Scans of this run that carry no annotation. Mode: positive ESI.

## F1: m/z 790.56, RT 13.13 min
693.476:100 190.071:79 184.074:69 601.522:50 694.478:29 158.045:29 602.523:24 92.049:13 339.288:12 86.061:12 95.086:11 140.035:7 617.546:6 198.974:5

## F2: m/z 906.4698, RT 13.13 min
467.206:100 184.073:50 468.209:22 243.116:13 483.178:13 217.137:12 888.457:10 355.080:10 444.158:8 92.041:6 646.353:5 418.180:4 889.458:4 497.265:4

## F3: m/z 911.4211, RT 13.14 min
467.205:100 184.074:22 468.207:16 355.080:13 86.097:6 652.623:3 467.138:3 575.279:3 360.139:3 900.348:2 116.082:2

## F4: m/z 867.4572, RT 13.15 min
220.973:100 202.962:71 333.098:32 184.074:9 315.088:5 445.223:5 221.976:5 467.205:4 92.041:3 235.130:2 153.126:2 203.966:2 334.101:2 532.265:1

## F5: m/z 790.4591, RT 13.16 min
693.478:100 184.074:77 601.521:56 190.072:53 694.482:35 602.522:23 158.045:18 339.289:11 467.205:10 95.086:5 198.975:5 185.077:4 89.061:4 109.102:4

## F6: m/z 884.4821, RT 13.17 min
220.973:100 202.962:83 333.098:52 445.224:26 531.260:23 184.074:20 418.945:16 467.207:7 221.976:6 315.088:6 86.097:6 334.099:5 729.945:4 669.582:4

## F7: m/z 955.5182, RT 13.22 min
195.003:100 533.284:64 184.073:29 467.205:23 339.290:21 534.290:18 92.049:11 176.991:5 340.294:5 384.348:5 357.313:4 86.097:4 326.277:4 539.078:4

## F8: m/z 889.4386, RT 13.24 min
467.205:100 468.209:18 184.074:16 355.080:12 311.091:4 756.110:1 86.097:1 531.256:1 523.805:1

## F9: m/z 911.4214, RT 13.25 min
467.205:100 468.208:23 184.074:22 355.079:8 92.041:5 86.097:4 429.321:2 225.995:2 475.063:2 524.278:2 460.454:2 350.654:2 784.557:2

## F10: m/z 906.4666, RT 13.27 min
467.205:100 184.073:48 468.208:19 483.179:14 575.282:5 86.097:4 355.077:4 429.321:3 576.282:3 485.358:3 366.388:2 89.061:2 341.269:2 270.278:2

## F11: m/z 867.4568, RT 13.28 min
220.973:100 202.962:76 333.098:29 184.074:10 445.223:7 315.087:5 221.975:4 531.259:4 467.204:3 92.041:3 86.097:2 334.100:2 235.130:2 203.966:1

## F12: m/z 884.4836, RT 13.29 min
220.973:100 202.962:59 333.098:45 184.073:32 445.224:17 418.942:17 531.258:15 467.205:14 92.048:11 334.100:10 315.087:6 436.955:5 446.225:5 86.097:4

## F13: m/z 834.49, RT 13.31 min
737.504:100 184.074:77 738.505:31 467.204:27 92.042:25 468.211:8 613.007:6 702.957:6 386.230:6 756.177:6 69.048:5 72.029:4

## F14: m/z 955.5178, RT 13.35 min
195.003:100 533.287:83 184.074:35 534.288:20 467.205:19 339.289:17 92.041:8 207.217:4 133.029:4

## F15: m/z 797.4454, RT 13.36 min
467.205:100 184.074:46 195.003:40 468.205:20 353.229:12 220.973:10 72.082:6 375.216:6 355.082:5 86.097:4 735.916:3 201.043:3 785.684:3 135.140:3

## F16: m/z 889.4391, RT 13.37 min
467.205:100 468.209:22 184.074:16 355.081:12 92.041:3 311.090:2 86.097:2 575.282:1 242.956:1 482.064:1

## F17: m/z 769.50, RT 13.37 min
195.003:100 89.060:17 184.073:15 133.086:12 579.523:9 575.504:7 72.082:7 177.113:5 295.228:5 71.086:5 353.229:4 597.486:4 202.962:4 576.504:4

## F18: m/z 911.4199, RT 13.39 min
467.205:100 468.207:21 184.073:21 575.286:9 92.048:9 355.081:8 385.295:3 429.320:2 86.097:2 483.181:2 90.969:2 116.835:2

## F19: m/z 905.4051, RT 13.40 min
467.205:100 184.074:68 575.284:38 483.179:27 355.078:5 473.343:5 385.291:5 576.286:4 468.206:3 788.781:3 220.974:3 86.097:3 181.826:3 292.065:3

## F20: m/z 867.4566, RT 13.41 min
220.973:100 202.962:79 333.098:32 184.074:11 531.255:8 445.224:6 315.089:6 203.965:4 467.206:4 235.130:4 334.100:3 92.048:3 221.977:1 333.135:1

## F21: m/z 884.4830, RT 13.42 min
220.973:100 202.962:69 333.098:48 445.222:23 531.258:21 184.073:21 467.202:9 334.103:6 315.087:5 86.097:5 418.946:5 221.974:4 446.225:4 419.948:3

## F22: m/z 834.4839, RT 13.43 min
737.505:100 184.074:59 738.502:34 467.207:21 242.284:18 86.097:7 215.132:5 716.450:5 392.931:5 469.056:5 753.089:5 195.003:5 89.060:4 570.943:4

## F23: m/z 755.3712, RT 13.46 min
184.074:100 497.209:94 467.206:84 385.084:82 275.117:51 333.167:44 479.199:43 323.084:29 272.959:29 367.073:28 220.973:26 305.073:20 468.211:18 293.127:18

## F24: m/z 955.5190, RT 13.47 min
195.003:100 533.286:85 184.073:33 467.205:27 339.287:24 534.290:18 92.041:9 441.240:8 86.097:5 176.993:5 325.274:5 760.292:4 382.066:4 340.291:4

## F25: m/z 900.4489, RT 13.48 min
434.921:100 416.910:71 220.973:64 467.205:60 333.098:55 202.962:48 445.222:44 198.991:32 184.074:22 71.086:18 468.206:8 452.934:8 547.046:7 435.924:6

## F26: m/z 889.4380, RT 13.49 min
467.205:100 468.208:18 355.080:10 184.074:9 311.090:3 242.952:1

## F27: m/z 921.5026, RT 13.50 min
369.159:100 351.148:70 184.074:27 370.162:15 467.203:11 565.321:10 352.151:10 256.300:7 825.549:7 313.096:6 333.136:6 374.160:4 483.178:3 257.303:3

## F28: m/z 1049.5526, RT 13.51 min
497.210:100 479.199:42 385.084:30 467.206:21 498.213:14 275.117:11 480.203:8 461.188:7 367.075:7 515.218:4 468.206:4 272.959:4 323.084:3 403.092:3

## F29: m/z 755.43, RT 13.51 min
467.205:100 184.073:39 497.209:35 385.084:27 468.208:22 333.167:21 275.117:18 479.199:16 323.084:11 272.959:10 293.127:10 367.073:9 498.213:9 355.081:8

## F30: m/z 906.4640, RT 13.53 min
467.205:100 242.284:41 184.073:27 468.207:20 483.178:10 243.288:7 355.080:5 92.042:4 198.991:4 485.360:2 484.182:2 71.086:2 485.180:2 339.291:2

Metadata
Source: Nostoc punctiforme
Mass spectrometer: Q Exactive
Study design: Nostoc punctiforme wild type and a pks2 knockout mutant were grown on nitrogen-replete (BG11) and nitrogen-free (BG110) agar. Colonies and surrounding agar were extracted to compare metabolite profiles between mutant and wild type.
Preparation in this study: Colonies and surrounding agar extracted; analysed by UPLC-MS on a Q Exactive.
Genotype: wild type
Strain: ATCC 29133 (PCC 73102)
Project: Nostoc punctiforme ATCC 29133
